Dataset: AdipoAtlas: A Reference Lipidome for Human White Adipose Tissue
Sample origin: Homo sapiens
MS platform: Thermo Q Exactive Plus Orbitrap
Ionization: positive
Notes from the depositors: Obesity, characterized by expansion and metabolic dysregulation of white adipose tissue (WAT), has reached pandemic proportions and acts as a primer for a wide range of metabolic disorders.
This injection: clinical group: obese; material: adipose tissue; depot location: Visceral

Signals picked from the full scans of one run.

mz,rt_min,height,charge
146.980,27.51,2.9e7,-
164.013,27.51,1.1e7,-
121.966,27.52,7.9e6,-
125.986,27.52,7.3e6,-
103.956,27.53,2.5e7,-
105.954,27.53,1.1e7,-
214.090,27.55,2.6e8,-
158.027,27.55,1.8e7,-
144.982,27.56,2.2e8,-
105.954,27.57,1.7e7,-
125.986,27.57,1.4e7,-
103.956,27.58,5.0e7,-
164.013,27.58,3.6e7,-
146.980,27.58,1.4e8,-
100.076,27.58,7.4e6,-
186.044,27.59,1.4e7,-
146.980,27.61,1.7e8,1
103.956,27.61,4.8e7,-
167.013,27.62,7.8e6,-
103.956,27.63,5.6e7,-
121.966,27.63,2.6e7,-
125.986,27.64,2.0e7,1
166.011,27.64,1.9e7,-
123.965,27.64,1.2e7,-
105.954,27.65,2.9e7,-
144.982,27.66,4.5e8,-
147.984,27.67,9.5e6,1
144.982,27.71,4.7e8,1
121.966,27.71,3.4e7,-
123.965,27.72,1.5e7,-
144.982,27.73,4.6e8,-
103.956,27.73,6.7e7,1
146.980,27.76,2.1e8,-
121.966,27.76,3.1e7,1
100.076,27.78,7.3e6,-
123.965,27.79,1.2e7,-
144.982,27.80,3.9e8,1
103.956,27.82,4.9e7,-
103.956,27.85,5.1e7,-
146.980,27.87,1.5e8,1
105.954,27.87,2.0e7,-
123.965,27.87,1.0e7,-
144.982,27.89,3.1e8,-
103.956,27.89,3.9e7,-
103.956,27.91,3.7e7,-
144.982,27.95,2.7e8,-
103.956,27.97,3.5e7,1
121.966,27.97,1.5e7,-
198.185,27.98,1.1e7,-
103.956,27.99,2.6e7,-
103.956,28.03,2.5e7,1
144.982,28.06,1.9e8,-
103.956,28.09,2.1e7,-
103.956,28.13,1.9e7,-
105.954,28.13,8.6e6,-
121.966,28.14,1.0e7,-
214.090,28.22,1.1e8,-
158.027,28.22,7.3e6,1
105.954,28.22,6.6e6,-
103.956,28.24,1.5e7,-
144.982,28.25,1.1e8,-
146.980,28.26,4.9e7,-
121.966,28.26,7.6e6,-
158.027,28.27,7.0e6,-
198.185,28.29,1.2e7,-
158.027,28.31,7.6e6,-
144.982,28.33,9.5e7,-
144.982,28.37,8.4e7,-
146.980,28.44,3.5e7,-
103.956,28.46,9.0e6,-
144.982,28.52,6.6e7,1
103.956,28.61,7.1e6,-
158.027,28.61,7.0e6,-
144.982,28.64,5.4e7,1
144.982,28.69,5.0e7,1
146.980,28.77,2.1e7,-
158.027,28.80,7.1e6,-
146.980,28.86,1.8e7,-
144.982,28.87,4.1e7,-
146.980,28.90,1.7e7,-
146.980,28.96,1.5e7,-
144.982,29.06,3.3e7,-
146.980,29.16,1.5e7,1
214.090,29.26,1.1e8,-
158.027,29.26,8.0e6,1
144.982,29.29,2.8e7,1
146.980,29.34,1.1e7,-
146.980,29.40,1.2e7,-
158.027,29.44,6.5e6,-
144.982,29.48,2.5e7,-
158.027,29.53,7.1e6,-
146.980,29.55,1.0e7,-
146.980,29.60,9.8e6,-
158.027,29.63,6.7e6,-
144.982,29.79,2.2e7,-
146.980,29.79,1.0e7,-
158.027,29.82,6.6e6,1
146.980,29.84,9.6e6,-
146.980,29.92,9.2e6,1
146.980,30.01,9.2e6,-
144.982,30.01,2.1e7,-
158.027,30.13,6.8e6,1
144.982,30.19,1.8e7,-
146.980,30.19,8.7e6,-
144.982,30.27,1.8e7,-
146.980,30.27,8.1e6,-
158.027,30.31,7.1e6,-
144.982,30.41,1.6e7,1
158.027,30.48,6.7e6,1
144.982,30.55,1.7e7,1
144.982,30.60,1.7e7,-
214.090,30.61,1.1e8,-
158.027,30.63,7.4e6,1
146.980,30.70,7.8e6,-
144.982,30.72,1.7e7,-
144.982,30.80,1.6e7,-
146.980,30.85,7.1e6,-
144.982,30.86,1.6e7,-
146.980,30.95,7.3e6,-
198.185,30.96,1.2e7,-
100.076,30.96,7.0e6,1
144.982,30.98,1.6e7,1
144.982,31.13,1.5e7,1
146.980,31.17,7.0e6,-
158.027,31.23,7.2e6,-
146.980,31.26,6.9e6,-
158.027,31.29,6.5e6,-
158.027,31.35,7.3e6,-
144.982,31.35,1.5e7,1
144.982,31.50,1.4e7,1
158.027,31.61,7.1e6,-
144.982,31.76,1.5e7,1
158.027,31.81,6.8e6,1
144.982,32.05,1.4e7,1
144.982,32.20,1.4e7,1
144.982,32.24,1.3e7,-
214.090,32.30,1.1e8,-
158.027,32.30,7.3e6,1
158.027,32.41,6.6e6,-
144.982,32.49,1.3e7,1
100.076,32.58,6.6e6,-
144.982,32.63,1.3e7,-
158.027,32.79,6.9e6,-
144.982,32.80,1.2e7,-
144.982,33.02,1.2e7,1
144.982,33.09,1.2e7,-
144.982,33.17,1.2e7,-
144.982,33.20,1.2e7,1
158.027,33.20,6.6e6,-
144.982,33.22,1.1e7,-
158.027,33.42,6.7e6,-
158.027,33.47,6.7e6,1
144.982,33.49,1.2e7,-
198.185,33.49,1.2e7,-
158.027,33.57,6.9e6,-
144.982,33.65,1.3e7,1
144.982,33.86,1.2e7,1
